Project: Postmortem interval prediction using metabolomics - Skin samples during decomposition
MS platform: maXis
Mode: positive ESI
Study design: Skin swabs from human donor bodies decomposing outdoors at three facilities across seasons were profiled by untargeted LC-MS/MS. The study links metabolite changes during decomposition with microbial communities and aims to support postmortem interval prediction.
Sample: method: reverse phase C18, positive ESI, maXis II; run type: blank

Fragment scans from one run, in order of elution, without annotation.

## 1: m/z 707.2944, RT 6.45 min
207.0966:4 | 227.1672:4 | 261.1069:4 | 337.0979:10 | 365.1327:100 | 366.1434:24 |
390.3289:4 | 410.2870:4 | 588.2075:5 | 610.4893:5

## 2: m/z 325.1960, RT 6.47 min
97.0603:27 | 199.2079:25 | 266.2527:32 | 269.1179:25 | 275.1692:25 | 283.2658:44 |
323.1308:25 | 323.2261:53 | 323.2549:24 | 325.1976:100

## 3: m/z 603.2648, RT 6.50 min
196.0112:7 | 261.0971:15 | 337.0898:16 | 345.2294:6 | 361.2775:6 | 364.9945:12 |
365.1370:100 | 366.1346:12 | 367.1214:8 | 601.2209:9

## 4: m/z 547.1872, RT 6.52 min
217.0878:3 | 233.0416:3 | 233.0805:25 | 234.0930:5 | 237.1174:3 | 283.1260:3 |
310.1221:3 | 337.1032:100 | 338.1085:19 | 405.1480:3

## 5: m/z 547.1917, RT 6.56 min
179.1256:2 | 233.0770:18 | 289.0940:2 | 293.1385:2 | 337.0164:5 | 337.1028:100 |
338.1078:26 | 339.1059:4 | 343.2280:2 | 536.9547:2

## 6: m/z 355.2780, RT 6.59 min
160.9874:12 | 163.0758:13 | 233.0591:11 | 254.1128:15 | 331.2832:6 | 332.2098:3 |
349.3148:6 | 351.9363:4 | 353.2994:7 | 355.2806:100

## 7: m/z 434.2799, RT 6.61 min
181.0837:15 | 233.0785:34 | 247.0244:19 | 261.0755:18 | 276.0454:21 | 339.1823:16 |
365.0522:21 | 373.9816:20 | 415.3773:19 | 434.2769:100

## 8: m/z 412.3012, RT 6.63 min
102.0585:32 | 104.0558:19 | 130.0209:20 | 130.0483:37 | 148.0590:100 | 149.0751:27 |
149.0897:20 | 265.2480:22 | 395.3019:20 | 412.2970:63

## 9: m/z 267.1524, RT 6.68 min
207.0198:9 | 208.1386:13 | 211.0375:12 | 230.0882:9 | 249.1368:21 | 251.1514:10 |
255.7268:4 | 265.2365:15 | 267.1547:100

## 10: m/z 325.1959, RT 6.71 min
199.0766:9 | 265.2435:14 | 284.9994:5 | 285.2793:8 | 297.1921:6 | 306.0070:7 |
307.1892:6 | 307.2209:10 | 325.1944:100

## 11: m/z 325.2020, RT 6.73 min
93.0692:31 | 167.0686:41 | 180.1267:37 | 265.2513:56 | 267.1523:49 | 283.2644:100 |
285.2848:55 | 298.2394:33 | 307.2366:48 | 323.0576:45

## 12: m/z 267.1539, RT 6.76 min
165.0009:10 | 183.1266:8 | 233.1879:21 | 244.9656:12 | 265.2527:15 | 267.1573:100

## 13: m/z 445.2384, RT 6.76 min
80.9512:12 | 179.0703:18 | 215.0223:14 | 232.9845:24 | 233.0774:100 | 265.2596:18 |
344.1700:12 | 389.0885:12 | 399.3220:13 | 443.3336:38

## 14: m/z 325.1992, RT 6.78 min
95.0197:57 | 229.0914:89 | 229.1946:93 | 265.2544:79 | 267.0246:70 | 275.1506:76 |
283.2460:70 | 292.7632:70 | 306.0097:70 | 323.2548:100

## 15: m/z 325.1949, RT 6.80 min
98.1026:25 | 110.0718:22 | 185.1602:24 | 265.2581:25 | 269.1207:23 | 277.0900:28 |
286.0661:28 | 309.2118:23 | 319.1072:25 | 325.1915:100

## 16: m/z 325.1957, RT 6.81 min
103.0734:10 | 112.1247:9 | 125.0913:15 | 191.0585:7 | 197.0026:10 | 225.1420:9 |
265.2379:9 | 283.2325:11 | 309.3295:9 | 325.1948:100

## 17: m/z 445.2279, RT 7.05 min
233.0460:55 | 233.0782:100 | 245.1216:23 | 259.0370:39 | 287.1075:21 | 315.0904:30 |
323.2985:22 | 389.1440:23 | 443.3030:23 | 445.2336:58

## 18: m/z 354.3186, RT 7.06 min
105.0238:62 | 107.0498:68 | 131.0858:50 | 222.0604:62 | 230.1298:70 | 279.2222:73 |
313.2766:55 | 331.2979:100 | 337.2590:61 | 354.3201:72

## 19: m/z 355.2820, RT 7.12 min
168.1131:93 | 230.0765:60 | 230.1285:58 | 242.1113:82 | 245.2254:51 | 266.2449:66 |
311.3153:80 | 331.2787:100 | 338.3456:80 | 353.2906:65

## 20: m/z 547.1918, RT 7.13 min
233.0731:12 | 337.1028:100 | 338.1013:15 | 339.1106:2

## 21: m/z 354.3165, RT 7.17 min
95.0185:46 | 234.0249:34 | 251.2731:21 | 288.0384:25 | 311.1830:52 | 331.2892:100 |
332.3059:42 | 333.2830:13 | 338.3273:25 | 352.3659:30

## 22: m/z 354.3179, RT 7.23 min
99.0599:21 | 240.0659:30 | 251.2770:26 | 293.2650:23 | 319.0832:23 | 331.2683:30 |
331.2976:100 | 332.3024:26 | 349.2874:24 | 354.3217:64

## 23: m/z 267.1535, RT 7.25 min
81.0555:100 | 93.0670:71 | 97.1073:74 | 99.0352:93 | 107.0860:76 | 176.1439:86 |
223.2182:74 | 227.1173:63 | 249.1529:59 | 251.1756:86

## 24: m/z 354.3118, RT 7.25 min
93.0381:29 | 157.1583:42 | 230.1458:37 | 236.9400:29 | 259.1960:30 | 265.2533:26 |
331.2979:100 | 332.2518:28 | 332.2956:40 | 337.2168:26

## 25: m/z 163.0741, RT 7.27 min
105.0309:100 | 122.0825:50

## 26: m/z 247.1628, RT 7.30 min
101.0209:12 | 111.1174:7 | 124.0837:100 | 190.0953:5 | 203.1258:14 | 207.1265:21 |
208.7675:7

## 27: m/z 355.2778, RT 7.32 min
117.0654:14 | 185.1440:18 | 215.1626:18 | 223.2581:17 | 225.1590:14 | 233.0793:14 |
331.2729:17 | 332.3034:27 | 339.2945:22 | 355.2758:100

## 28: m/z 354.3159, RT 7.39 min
117.0706:48 | 182.1962:50 | 195.1042:57 | 207.0966:50 | 313.2994:48 | 317.7881:53 |
331.3019:100 | 332.2889:60 | 336.0966:51 | 349.2726:44

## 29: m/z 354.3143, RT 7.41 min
101.0362:18 | 129.0442:19 | 131.0670:28 | 183.1393:26 | 267.2316:27 | 313.2875:27 |
314.2935:18 | 331.2736:76 | 336.1968:19 | 354.3145:100

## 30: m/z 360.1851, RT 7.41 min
163.0319:9 | 163.0697:100 | 164.0479:11 | 164.0659:12 | 179.8647:3 | 233.1182:5 |
324.2758:5 | 341.2807:6

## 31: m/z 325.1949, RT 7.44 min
97.0740:11 | 110.0747:15 | 193.1236:9 | 229.1025:7 | 247.2262:11 | 248.2487:13 |
269.1236:6 | 323.1435:12 | 323.2616:12 | 325.1934:100

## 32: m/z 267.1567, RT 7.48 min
109.1018:16 | 124.0846:14 | 143.1752:12 | 209.0657:13 | 247.2498:12 | 251.2030:10 |
267.1553:100

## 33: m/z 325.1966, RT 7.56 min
129.0890:50 | 137.0777:81 | 209.1881:100 | 211.0820:58 | 213.1924:86 | 262.1743:56 |
284.2586:96 | 295.8375:60 | 307.1889:67 | 321.1539:60

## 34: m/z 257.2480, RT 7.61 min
100.0744:12 | 105.0465:12 | 117.0931:10 | 123.1179:13 | 127.1152:10 | 129.9852:12 |
210.1835:8 | 221.1465:3 | 257.2442:100

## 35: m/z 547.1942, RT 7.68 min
231.0379:2 | 231.0950:2 | 233.0772:11 | 252.0022:2 | 263.1571:2 | 307.0728:3 |
337.0441:5 | 337.0990:100 | 338.1046:13 | 339.1103:5

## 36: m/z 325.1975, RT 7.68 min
166.1082:18 | 265.2853:9 | 266.2515:12 | 307.1681:16 | 323.3158:5 | 325.2018:100

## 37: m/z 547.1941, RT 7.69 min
175.1303:2 | 232.9782:2 | 233.0737:14 | 259.0964:2 | 337.1075:100 | 338.0278:2 |
338.1082:28 | 339.0675:2 | 339.1223:3

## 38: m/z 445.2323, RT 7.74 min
132.9875:22 | 179.0477:27 | 188.1119:29 | 193.0850:28 | 233.0631:91 | 234.0739:37 |
333.0992:52 | 443.3215:23 | 443.3449:22 | 445.2311:100

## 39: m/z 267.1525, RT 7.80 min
149.0843:100 | 249.1418:69 | 249.1783:56

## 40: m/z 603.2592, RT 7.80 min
233.0903:13 | 261.1018:31 | 262.0686:10 | 263.1042:11 | 321.3021:13 | 337.0987:21 |
365.0313:13 | 365.1096:36 | 365.1432:100 | 366.1447:24

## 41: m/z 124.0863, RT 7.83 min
116.9760:4 | 124.0847:100

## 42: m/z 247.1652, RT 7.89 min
124.0858:100 | 165.0888:6 | 189.0839:7 | 228.1985:11

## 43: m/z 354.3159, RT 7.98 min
95.0151:21 | 141.1066:20 | 141.1443:18 | 184.0768:22 | 313.2684:30 | 314.2913:18 |
318.0324:20 | 330.3412:19 | 331.3007:100 | 332.2960:19

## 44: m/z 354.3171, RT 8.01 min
95.0126:21 | 143.0857:14 | 184.0551:21 | 184.0730:27 | 292.1656:19 | 325.1807:14 |
331.1516:17 | 331.3039:100 | 332.2798:24 | 332.3109:20

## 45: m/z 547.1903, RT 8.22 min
233.0802:22 | 234.0848:5 | 267.1677:5 | 277.2297:6 | 336.9214:6 | 336.9928:5 |
337.1037:100 | 338.1090:24 | 339.1052:7 | 525.3289:5

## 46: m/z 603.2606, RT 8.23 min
209.1998:10 | 260.0869:10 | 261.0969:18 | 262.0950:11 | 321.2839:15 | 337.0939:12 |
339.3034:9 | 365.1358:100 | 366.1256:46 | 601.4702:16

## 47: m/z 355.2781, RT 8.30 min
123.0853:78 | 147.0638:91 | 200.8414:90 | 203.0675:85 | 313.3067:99 | 331.2995:100 |
332.3039:82 | 350.3382:82 | 353.2335:87 | 353.2824:76

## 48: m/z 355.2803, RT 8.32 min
129.1106:9 | 147.0953:4 | 222.0659:10 | 233.0603:14 | 277.1571:10 | 331.2890:18 |
350.3052:5 | 353.1600:9 | 355.2795:100

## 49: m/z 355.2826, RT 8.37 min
172.0624:47 | 195.0304:100 | 195.1402:37 | 285.0708:44 | 317.3213:30 | 322.2102:56 |
336.1711:98 | 339.3477:50 | 351.7799:42 | 353.1958:55

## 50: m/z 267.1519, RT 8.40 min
121.0607:14 | 136.1116:11 | 236.2823:5 | 267.1554:100

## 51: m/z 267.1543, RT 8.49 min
109.1022:11 | 209.1085:7 | 220.1630:6 | 233.0805:11 | 249.2006:8 | 255.1396:10 |
265.2534:9 | 267.1579:100

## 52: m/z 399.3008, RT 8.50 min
144.0007:15 | 203.0650:9 | 233.0574:13 | 243.0403:7 | 337.1104:8 | 338.3280:9 |
339.1108:9 | 341.2010:6 | 397.3505:6 | 399.3030:100

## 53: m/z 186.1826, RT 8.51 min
101.0718:21 | 107.0774:17 | 143.0775:23 | 186.1819:100

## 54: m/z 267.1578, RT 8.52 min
185.1002:63 | 224.1157:41 | 231.0533:100 | 231.0777:86 | 251.0813:47

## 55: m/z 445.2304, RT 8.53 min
132.0963:34 | 183.1714:46 | 191.1128:26 | 218.0561:28 | 233.0822:100 | 291.0898:34 |
315.0885:25 | 389.1543:49 | 389.1871:43 | 443.3319:79

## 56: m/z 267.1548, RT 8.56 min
167.1578:12 | 171.0801:7 | 231.0862:6 | 248.2558:12 | 249.0892:5 | 267.1564:100

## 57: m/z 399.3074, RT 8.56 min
111.0662:100 | 174.9909:63 | 258.7723:58 | 287.2684:58 | 337.0848:100 | 337.1223:66 |
338.9591:57 | 375.1911:48 | 379.2308:77 | 382.7111:91

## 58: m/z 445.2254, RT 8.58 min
167.9912:22 | 187.1818:13 | 233.0841:62 | 251.0969:15 | 260.2297:20 | 287.1029:14 |
343.1484:12 | 390.1848:14 | 443.3344:100 | 445.2265:86

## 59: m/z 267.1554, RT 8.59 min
135.1211:13 | 167.0925:13 | 248.1693:14 | 250.1407:7 | 267.1522:100

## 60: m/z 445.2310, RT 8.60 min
190.9045:21 | 219.0845:19 | 233.0753:37 | 259.0425:34 | 300.0368:26 | 315.0804:19 |
389.1695:33 | 443.2285:14 | 443.3252:30 | 445.2323:100

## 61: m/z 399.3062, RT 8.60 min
82.9471:58 | 98.0929:56 | 111.1213:71 | 148.0505:73 | 168.9976:61 | 180.9715:61 |
191.1125:59 | 231.0489:99 | 337.0853:100 | 338.3384:53

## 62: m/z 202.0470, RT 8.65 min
87.9712:21 | 102.9528:22 | 132.9477:24 | 202.0505:100

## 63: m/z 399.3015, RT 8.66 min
261.1089:21 | 281.1387:9 | 337.1023:26 | 339.1101:8 | 353.2351:9 | 380.3174:10 |
385.1836:8 | 397.3017:8 | 399.3051:100

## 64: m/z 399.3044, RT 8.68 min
177.1643:10 | 220.2099:8 | 233.1022:11 | 273.1841:8 | 337.0789:13 | 337.1080:10 |
339.1141:10 | 397.2378:8 | 397.3022:8 | 399.3040:100

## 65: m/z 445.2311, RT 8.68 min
125.0756:17 | 233.0754:37 | 261.1073:19 | 279.1558:19 | 282.8120:18 | 361.0226:19 |
389.1625:20 | 443.3132:40 | 443.3443:47 | 445.2260:100

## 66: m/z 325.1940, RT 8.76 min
171.1729:20 | 205.1329:23 | 301.8450:7 | 325.1976:100

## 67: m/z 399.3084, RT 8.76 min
223.1311:9 | 226.9352:14 | 299.1628:6 | 337.1023:14 | 342.2063:10 | 381.3208:11 |
383.2968:13 | 396.0297:10 | 399.3039:100

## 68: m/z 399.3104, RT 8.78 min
203.1798:5 | 255.1765:5 | 319.2657:9 | 337.1024:10 | 337.1285:4 | 396.9764:7 |
397.1879:8 | 399.3104:100

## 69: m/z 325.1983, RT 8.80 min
116.9927:4 | 227.2090:11 | 249.1759:11 | 256.2683:21 | 286.7523:4 | 323.1927:13 |
325.1969:100

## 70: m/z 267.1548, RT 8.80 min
153.0188:8 | 163.1507:10 | 179.1077:9 | 209.1079:12 | 231.1537:10 | 249.1499:9 |
265.1381:7 | 267.1552:100

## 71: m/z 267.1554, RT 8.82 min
249.1922:4 | 267.1523:100

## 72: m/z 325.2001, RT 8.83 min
109.0953:74 | 199.2055:100 | 252.2060:89 | 256.2523:65 | 256.8943:52 | 261.8961:41 |
289.1201:73 | 323.1447:53

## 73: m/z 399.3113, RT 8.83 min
149.0295:63 | 149.1388:88 | 190.8985:64 | 233.0739:100 | 259.2309:65 | 261.0989:58 |
337.0694:59 | 337.1201:67 | 339.1213:59 | 382.1825:64

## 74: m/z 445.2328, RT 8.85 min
105.0410:85 | 177.0295:65 | 208.1287:57 | 233.0695:80 | 316.1773:52 | 338.0829:54 |
360.0285:61 | 403.0999:54 | 443.2763:51 | 443.3324:100

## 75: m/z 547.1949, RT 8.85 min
95.0865:13 | 233.0752:23 | 337.0338:15 | 337.1013:100 | 338.1033:48 | 339.1074:10 |
343.2210:10 | 365.1401:9 | 366.1373:9 | 545.3720:10

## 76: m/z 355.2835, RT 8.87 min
164.0676:96 | 195.0450:64 | 221.9990:100 | 322.2834:68 | 352.6743:22 | 353.1404:66

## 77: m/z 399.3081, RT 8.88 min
337.1123:9 | 367.3688:4 | 381.3260:7 | 397.1816:11 | 397.3126:7 | 399.3101:100

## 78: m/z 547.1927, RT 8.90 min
188.0831:5 | 233.0787:28 | 250.1684:6 | 336.9383:4 | 337.0611:29 | 337.1019:100 |
338.0854:21 | 423.2631:5 | 432.3529:2 | 545.4005:4

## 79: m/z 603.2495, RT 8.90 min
88.0451:15 | 109.1061:16 | 181.0715:13 | 261.1027:18 | 263.1199:12 | 283.2552:17 |
337.0970:32 | 338.0991:20 | 365.1315:100 | 366.1389:32

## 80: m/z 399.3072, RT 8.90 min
163.0197:20 | 193.2023:14 | 229.1369:16 | 261.1045:16 | 287.2786:14 | 337.0944:18 |
378.9364:14 | 397.2149:15 | 397.3097:15 | 399.3106:100

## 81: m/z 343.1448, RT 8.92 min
105.0306:25 | 130.1228:7 | 163.0754:100 | 164.0795:17 | 280.2444:7 | 285.2155:5 |
287.0669:6 | 341.1542:6 | 341.2736:14 | 341.3532:9

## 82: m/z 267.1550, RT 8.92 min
95.0783:83 | 219.1662:83 | 249.1528:100 | 251.1172:38 | 251.2046:41 | 265.1173:31 |
265.1481:45 | 265.2540:15

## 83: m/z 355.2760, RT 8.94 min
222.0610:12 | 223.0858:11 | 269.1763:4 | 336.2385:6 | 353.1887:6 | 353.2269:14 |
355.2765:100

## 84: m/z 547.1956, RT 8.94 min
233.0732:17 | 253.1899:12 | 261.0895:17 | 305.1472:15 | 307.2651:10 | 337.0190:15 |
337.0983:100 | 338.1013:20 | 344.8058:12 | 365.1358:11

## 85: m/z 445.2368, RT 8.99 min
167.0791:6 | 179.0547:11 | 315.1070:7 | 333.1161:9 | 337.0879:7 | 343.1727:9 |
389.1588:10 | 410.3016:6 | 443.3326:37 | 445.2338:100

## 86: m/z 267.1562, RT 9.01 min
95.0762:100 | 164.8235:36 | 196.0692:62 | 200.0184:81 | 233.0595:59 | 248.1620:72 |
265.0817:81

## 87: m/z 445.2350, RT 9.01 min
179.0616:19 | 259.0372:14 | 315.0651:13 | 315.0940:16 | 329.1127:16 | 371.2080:10 |
389.1795:19 | 390.1660:10 | 443.3307:13 | 445.2346:100

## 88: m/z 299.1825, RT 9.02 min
109.0888:16 | 162.0508:5 | 262.2191:15 | 282.8466:6 | 297.1728:15 | 299.1857:100

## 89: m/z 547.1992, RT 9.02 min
211.1061:13 | 233.0625:25 | 233.0804:20 | 234.0250:11 | 297.8888:10 | 337.0891:100 |
337.1055:98 | 338.1073:31 | 544.4666:14 | 545.4279:13

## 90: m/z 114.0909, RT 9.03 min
114.0312:15 | 114.0655:16 | 114.0930:100 | 114.3223:7

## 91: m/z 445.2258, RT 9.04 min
179.0636:39 | 234.0826:100 | 259.0239:39 | 315.0966:34 | 317.0216:46 | 345.1880:33 |
389.1622:32 | 442.2921:36 | 443.2621:57 | 443.3160:91

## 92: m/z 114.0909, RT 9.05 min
114.0371:16 | 114.0890:100

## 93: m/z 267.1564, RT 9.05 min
165.0857:65 | 173.0936:33 | 223.1938:53 | 233.1283:78 | 249.1263:100 | 250.1417:34 |
265.1397:33

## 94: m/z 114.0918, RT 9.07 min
96.0728:14 | 114.0912:100

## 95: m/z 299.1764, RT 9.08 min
102.0974:81 | 123.1094:55 | 252.2345:52 | 261.1322:53 | 297.1153:100

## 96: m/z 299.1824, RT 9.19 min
88.0889:98 | 132.0624:65 | 154.1304:83 | 173.1036:73 | 239.0645:62 | 241.1400:70 |
253.1623:100 | 279.2232:80 | 297.1759:55

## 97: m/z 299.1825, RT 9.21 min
164.0480:19 | 237.1686:8 | 241.0521:16 | 256.2692:12 | 262.1187:12 | 279.2347:14 |
280.2200:9 | 283.1419:11 | 297.3087:9 | 299.1787:100

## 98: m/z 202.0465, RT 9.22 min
156.0423:21 | 174.0928:21 | 184.1606:13 | 202.0468:100

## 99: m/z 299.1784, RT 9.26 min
164.0668:96 | 239.1229:73 | 252.2296:100 | 253.1743:62 | 281.1722:73 | 297.2911:38

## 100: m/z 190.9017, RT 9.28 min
93.0688:61 | 167.9282:47 | 167.9549:37 | 174.0582:68 | 190.8977:100

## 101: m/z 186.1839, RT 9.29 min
99.0449:86 | 101.9632:69 | 143.9419:94 | 155.0975:98 | 168.0819:100

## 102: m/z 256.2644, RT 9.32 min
201.1129:13 | 213.0699:11 | 238.1802:11 | 239.1567:14 | 254.2456:11 | 256.2636:100

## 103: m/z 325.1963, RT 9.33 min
100.0793:16 | 151.1120:12 | 208.1984:8 | 250.1158:16 | 265.1223:13 | 279.9533:9 |
323.1244:10 | 323.1458:15 | 323.1707:9 | 325.1954:100

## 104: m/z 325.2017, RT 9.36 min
167.1451:62 | 188.1083:59 | 207.0585:64 | 215.8734:100 | 247.1323:88 | 267.1661:85 |
307.1520:21 | 322.1541:32 | 323.1756:64

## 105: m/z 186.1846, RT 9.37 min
95.0858:12 | 126.0557:15 | 141.9984:9 | 163.8298:5 | 186.1817:100

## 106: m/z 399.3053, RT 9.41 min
231.1371:6 | 261.1077:5 | 337.0539:5 | 337.1053:5 | 338.1051:4 | 351.2059:4 |
365.2191:5 | 397.3237:7 | 397.4261:4 | 399.3094:100

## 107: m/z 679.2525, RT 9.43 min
337.1029:47 | 338.1098:9 | 365.0477:3 | 365.1360:100 | 366.1352:25 | 367.1541:2

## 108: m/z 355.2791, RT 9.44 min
88.0912:11 | 163.0786:13 | 198.1800:8 | 211.0725:10 | 211.1334:7 | 223.0489:16 |
295.1819:7 | 299.1664:16 | 353.2641:9 | 355.2753:100

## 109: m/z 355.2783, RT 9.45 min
102.0559:89 | 124.0886:60 | 133.0903:59 | 230.7905:34 | 277.2197:46 | 279.2223:64 |
297.0906:100 | 297.1882:66 | 311.1594:51

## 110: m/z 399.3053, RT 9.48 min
189.1069:52 | 199.0693:54 | 199.1181:68 | 207.0784:48 | 227.1597:68 | 337.0609:37 |
337.1019:18 | 338.0815:31 | 382.2795:100

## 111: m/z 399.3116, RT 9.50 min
199.0583:8 | 333.0839:5 | 337.1095:10 | 341.2048:9 | 357.1806:7 | 397.3680:7 |
399.3086:100

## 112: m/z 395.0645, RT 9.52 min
93.0698:13 | 151.0957:11 | 195.1206:10 | 216.1795:12 | 316.1655:13 | 329.3192:14 |
337.0981:100 | 368.1258:12 | 373.1904:12 | 393.2017:10

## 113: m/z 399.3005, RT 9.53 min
84.0343:51 | 173.0681:59 | 200.0741:44 | 239.1881:48 | 313.3282:45 | 319.7230:29 |
337.1004:100 | 338.0819:41 | 338.3413:32 | 353.3632:38

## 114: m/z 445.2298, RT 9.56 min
84.0449:68 | 231.0330:43 | 233.0753:56 | 259.0349:73 | 346.1812:54 | 371.1583:80 |
389.1329:49 | 443.2768:35 | 443.3415:100

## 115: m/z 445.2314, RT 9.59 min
130.1217:8 | 179.0403:12 | 183.2043:13 | 191.0098:9 | 287.1107:11 | 333.0962:20 |
389.1669:12 | 443.3231:18 | 443.3612:11 | 445.2264:100

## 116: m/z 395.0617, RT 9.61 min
89.0518:9 | 100.1085:19 | 135.1151:11 | 155.0096:9 | 195.1258:31 | 206.9158:15 |
337.1062:100 | 338.1115:9 | 339.1166:15 | 378.3055:11

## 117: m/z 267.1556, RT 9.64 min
231.1345:17 | 250.1385:8 | 252.0726:9 | 267.1520:100

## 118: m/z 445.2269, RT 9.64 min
163.0518:45 | 231.0352:38 | 334.1006:35 | 359.0161:39 | 379.1592:51 | 389.1125:30 |
390.1663:49 | 390.9632:41 | 443.3032:60 | 443.3444:100
